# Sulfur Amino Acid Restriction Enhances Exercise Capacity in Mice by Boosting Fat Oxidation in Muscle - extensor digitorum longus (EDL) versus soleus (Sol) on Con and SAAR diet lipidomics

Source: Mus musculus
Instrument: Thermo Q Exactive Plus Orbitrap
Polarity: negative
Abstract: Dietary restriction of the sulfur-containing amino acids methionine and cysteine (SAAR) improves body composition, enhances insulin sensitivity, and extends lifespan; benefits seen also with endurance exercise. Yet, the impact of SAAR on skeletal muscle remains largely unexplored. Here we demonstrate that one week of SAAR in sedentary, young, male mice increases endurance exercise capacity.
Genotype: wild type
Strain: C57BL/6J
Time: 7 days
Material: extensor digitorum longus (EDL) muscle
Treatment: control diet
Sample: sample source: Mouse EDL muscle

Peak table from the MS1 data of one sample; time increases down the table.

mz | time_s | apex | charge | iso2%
404.294 | 511 | 1.8e5 | - | -
793.438 | 511 | 1.8e5 | 1 | -
269.155 | 511 | 1.8e5 | - | -
407.208 | 511 | 1.6e5 | - | -
916.482 | 511 | 1.4e5 | - | -
687.412 | 512 | 9.5e5 | 1 | -
723.388 | 512 | 5.3e5 | 1 | 39
662.365 | 512 | 5.0e5 | 1 | -
506.325 | 512 | 4.9e5 | 1 | -
223.170 | 512 | 4.4e5 | - | -
750.408 | 512 | 4.0e5 | 1 | -
556.319 | 512 | 2.8e5 | - | -
305.176 | 512 | 1.9e5 | - | -
778.596 | 512 | 1.4e5 | - | -
460.283 | 514 | 2.7e5 | 1 | -
389.270 | 514 | 1.4e5 | - | -
351.291 | 515 | 5.1e5 | 1 | -
391.284 | 515 | 2.9e5 | - | -
425.364 | 515 | 1.9e5 | - | -
608.357 | 515 | 1.5e5 | - | -
403.248 | 515 | 1.4e5 | - | -
669.401 | 517 | 3.2e5 | 1 | -
562.315 | 517 | 1.6e5 | - | -
942.535 | 517 | 1.6e5 | - | -
395.244 | 518 | 6.7e5 | 1 | -
962.557 | 518 | 2.8e5 | 1 | -
235.170 | 518 | 2.6e5 | - | -
472.328 | 518 | 1.7e5 | - | -
289.181 | 518 | 1.4e5 | - | -
355.322 | 519 | 7.0e5 | 1 | -
341.270 | 519 | 6.6e5 | 1 | -
445.309 | 519 | 2.2e5 | - | -
537.416 | 519 | 1.9e5 | - | -
264.161 | 519 | 1.6e5 | - | -
478.294 | 521 | 1.0e6 | 1 | -
205.160 | 521 | 7.7e5 | 1 | -
538.352 | 521 | 6.5e5 | 1 | -
540.368 | 521 | 4.5e5 | - | -
707.394 | 521 | 4.2e5 | 1 | 32
353.189 | 521 | 3.7e5 | 1 | 33
734.413 | 521 | 3.1e5 | 1 | -
960.546 | 522 | 9.9e5 | 1 | -
671.417 | 522 | 5.9e5 | 1 | -
333.244 | 522 | 5.7e5 | 1 | -
343.228 | 522 | 5.1e5 | 1 | -
506.289 | 522 | 3.2e5 | - | -
708.446 | 522 | 3.1e5 | 1 | -
493.390 | 522 | 2.9e5 | - | -
297.404 | 522 | 2.1e5 | - | -
402.323 | 522 | 1.5e5 | - | -
401.187 | 522 | 1.4e5 | - | -
497.385 | 524 | 1.1e6 | 1 | -
365.233 | 524 | 8.8e5 | 1 | -
355.228 | 524 | 5.3e5 | 1 | -
639.345 | 524 | 1.6e5 | - | -
276.161 | 524 | 1.5e5 | - | -
255.116 | 524 | 1.4e5 | - | -
568.362 | 525 | 8.7e5 | 1 | -
639.464 | 525 | 1.7e5 | - | -
473.341 | 525 | 1.5e5 | - | -
611.453 | 525 | 1.5e5 | - | -
435.311 | 525 | 1.5e5 | - | -
251.144 | 525 | 1.4e5 | - | -
380.223 | 526 | 8.3e5 | 1 | 35
426.359 | 526 | 5.7e5 | 1 | -
568.384 | 526 | 3.9e5 | 1 | -
585.218 | 526 | 3.4e5 | 1 | -
944.551 | 526 | 2.8e5 | 1 | -
401.231 | 526 | 2.6e5 | - | -
235.134 | 526 | 2.5e5 | - | -
658.502 | 526 | 1.4e5 | - | -
382.369 | 526 | 1.4e5 | - | -
467.374 | 528 | 1.4e6 | 1 | -
301.217 | 528 | 4.5e5 | 1 | -
247.170 | 528 | 4.5e5 | - | -
950.488 | 528 | 3.2e5 | 1 | -
200.174 | 528 | 3.2e5 | - | -
442.390 | 528 | 2.9e5 | - | -
281.174 | 528 | 2.9e5 | - | -
413.210 | 528 | 2.7e5 | - | -
333.220 | 528 | 2.6e5 | - | -
301.181 | 528 | 2.6e5 | - | -
231.175 | 528 | 2.2e5 | - | -
427.307 | 529 | 4.2e5 | 1 | -
858.478 | 529 | 3.8e5 | 1 | 28
936.546 | 529 | 2.9e5 | - | -
606.378 | 529 | 2.5e5 | 1 | -
530.370 | 529 | 2.5e5 | - | -
225.222 | 529 | 2.2e5 | - | -
386.091 | 531 | 1.3e6 | 1 | 32
423.348 | 531 | 5.7e5 | 1 | -
355.286 | 531 | 5.6e5 | 1 | -
934.491 | 531 | 2.1e5 | - | -
803.459 | 531 | 1.9e5 | - | -
410.326 | 531 | 1.4e5 | - | -
724.404 | 531 | 1.4e5 | - | -
439.379 | 532 | 1.1e6 | 1 | -
349.242 | 532 | 3.6e5 | 1 | -
567.427 | 532 | 2.9e5 | 1 | -
581.443 | 532 | 1.7e5 | 1 | -
297.083 | 532 | 1.7e5 | - | -
502.375 | 532 | 1.7e5 | - | -
369.338 | 532 | 1.4e5 | - | -
291.160 | 533 | 1.9e5 | - | -
371.223 | 533 | 1.8e5 | - | -
900.487 | 533 | 1.6e5 | 1 | -
399.275 | 533 | 1.4e5 | - | -
540.242 | 535 | 1.1e6 | 1 | 31
567.262 | 535 | 4.3e5 | 1 | -
918.498 | 535 | 3.9e5 | 1 | -
388.156 | 536 | 3.4e5 | 1 | -
241.160 | 536 | 2.0e5 | - | -
309.280 | 538 | 1.2e6 | 1 | -
512.395 | 538 | 7.4e5 | 1 | -
355.205 | 538 | 5.0e5 | 1 | 26
327.291 | 538 | 3.4e5 | 1 | -
289.218 | 540 | 5.3e5 | 1 | -
842.483 | 540 | 3.1e5 | - | -
481.390 | 540 | 2.8e5 | - | -
287.202 | 540 | 1.4e5 | - | -
671.417 | 542 | 8.0e5 | 1 | 12
880.556 | 542 | 3.9e5 | 1 | 17
295.170 | 542 | 3.8e5 | 1 | -
223.028 | 542 | 3.2e5 | - | -
707.395 | 542 | 2.4e5 | 1 | -
343.285 | 542 | 2.1e5 | - | -
734.412 | 542 | 1.6e5 | 1 | -
777.444 | 542 | 1.4e5 | - | -
721.373 | 543 | 7.8e5 | 1 | 37
347.154 | 543 | 5.5e5 | 1 | -
748.392 | 543 | 5.3e5 | 1 | -
485.312 | 543 | 2.6e5 | 1 | -
435.348 | 543 | 1.6e5 | - | -
239.202 | 545 | 1.3e6 | 1 | -
866.451 | 545 | 2.0e5 | - | -
884.493 | 545 | 2.0e5 | - | -
351.291 | 546 | 1.0e6 | 1 | -
327.254 | 546 | 9.0e5 | 1 | -
321.207 | 546 | 6.6e5 | 1 | -
397.332 | 546 | 4.5e5 | 1 | -
449.327 | 546 | 1.8e5 | - | -
839.436 | 546 | 1.7e5 | 1 | 49
449.364 | 547 | 4.4e5 | 1 | -
652.384 | 547 | 4.1e5 | 1 | -
228.205 | 547 | 2.5e5 | - | -
347.259 | 547 | 1.8e5 | - | -
249.186 | 547 | 1.5e5 | - | -
225.186 | 549 | 8.5e5 | 1 | -
437.364 | 549 | 7.5e5 | 1 | -
355.228 | 549 | 2.4e5 | - | -
481.426 | 549 | 1.8e5 | - | -
993.558 | 549 | 1.5e5 | 1 | -
327.181 | 549 | 1.4e5 | - | -
597.474 | 549 | 1.4e5 | - | -
755.437 | 549 | 1.4e5 | 1 | -
507.311 | 549 | 1.4e5 | - | -
558.334 | 550 | 1.1e6 | 1 | 35
564.331 | 550 | 5.3e5 | 1 | -
585.352 | 550 | 4.2e5 | 1 | -
746.384 | 550 | 4.0e5 | 1 | -
568.363 | 550 | 3.9e5 | 1 | -
465.395 | 550 | 3.5e5 | 1 | -
820.606 | 550 | 2.7e5 | 1 | -
640.337 | 550 | 1.9e5 | - | -
595.458 | 550 | 1.7e5 | - | -
485.398 | 550 | 1.5e5 | - | -
469.390 | 552 | 5.9e5 | 1 | -
326.270 | 552 | 5.0e5 | - | -
455.375 | 552 | 4.0e5 | 1 | -
525.416 | 552 | 3.3e5 | 1 | -
425.218 | 552 | 2.5e5 | - | -
785.448 | 552 | 2.3e5 | 1 | -
848.444 | 552 | 2.1e5 | - | -
845.469 | 552 | 1.9e5 | 1 | -
821.424 | 552 | 1.4e5 | - | -
383.353 | 553 | 8.9e5 | 1 | -
341.270 | 553 | 7.0e5 | 1 | -
495.406 | 553 | 5.6e5 | 1 | -
453.395 | 553 | 5.5e5 | 1 | -
692.415 | 553 | 2.9e5 | 1 | -
582.820 | 553 | 2.8e5 | - | -
596.357 | 553 | 2.1e5 | - | -
653.408 | 553 | 1.9e5 | - | -
455.411 | 553 | 1.8e5 | - | -
808.550 | 553 | 1.6e5 | 1 | -
407.353 | 553 | 1.5e5 | - | -
483.405 | 554 | 4.3e5 | 1 | -
291.160 | 554 | 2.6e5 | - | -
463.379 | 554 | 2.2e5 | - | -
484.305 | 554 | 2.1e5 | - | -
624.388 | 554 | 1.7e5 | - | -
295.189 | 554 | 1.4e5 | - | -
344.260 | 554 | 1.4e5 | - | -
379.322 | 556 | 1.2e6 | 1 | -
283.228 | 556 | 1.1e6 | 1 | -
413.291 | 556 | 3.4e5 | - | -
820.550 | 556 | 3.3e5 | 1 | -
565.448 | 556 | 2.1e5 | - | -
247.170 | 556 | 1.7e5 | - | -
325.275 | 557 | 1.3e6 | 1 | -
